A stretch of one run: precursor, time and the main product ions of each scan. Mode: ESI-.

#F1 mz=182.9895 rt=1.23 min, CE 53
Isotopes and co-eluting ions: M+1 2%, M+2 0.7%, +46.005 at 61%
68.9958	999
112.9869	220

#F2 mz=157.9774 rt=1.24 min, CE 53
61.9883	999
91.9918	89
113.8686	86
140.9499	87

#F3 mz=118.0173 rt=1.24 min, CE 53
50.9324	62
66.0100	517
91.9896	97
100.9270	999
118.0177	196

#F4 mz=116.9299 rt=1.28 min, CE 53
54.9886	11
88.1199	14
90.0105	29
91.9905	19
99.9269	999
116.9299	474

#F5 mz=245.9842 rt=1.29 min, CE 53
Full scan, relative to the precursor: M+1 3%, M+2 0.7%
61.9884	999
68.9958	16

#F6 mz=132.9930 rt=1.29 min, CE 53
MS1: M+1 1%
68.9958	999
91.9886	24
91.9941	23
94.0024	10
112.9869	160
115.0323	14
125.0421	13

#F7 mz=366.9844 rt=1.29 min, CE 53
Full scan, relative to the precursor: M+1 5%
68.9959	999
91.9897	18
112.9871	287
182.9894	70

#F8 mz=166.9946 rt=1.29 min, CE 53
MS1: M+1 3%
65.8916	29
68.9958	999
91.9888	37
91.9940	33
145.9801	34

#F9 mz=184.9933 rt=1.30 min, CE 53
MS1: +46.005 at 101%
55.0393	29
68.9958	999
71.9741	39
90.8939	38
91.9922	59
114.9908	204

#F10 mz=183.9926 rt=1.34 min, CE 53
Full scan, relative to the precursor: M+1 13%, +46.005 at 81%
68.9958	999
69.9992	468
91.9918	27
112.9871	93
113.9903	207
124.0421	15
129.1278	14
144.1554	14

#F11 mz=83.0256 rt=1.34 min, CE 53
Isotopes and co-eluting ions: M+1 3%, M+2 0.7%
56.0014	11
68.0017	18
83.0256	999

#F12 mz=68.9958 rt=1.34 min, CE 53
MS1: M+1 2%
56.0573	933
59.7523	999

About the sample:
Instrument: Thermo Q Exactive Orbitrap
Run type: blank
Data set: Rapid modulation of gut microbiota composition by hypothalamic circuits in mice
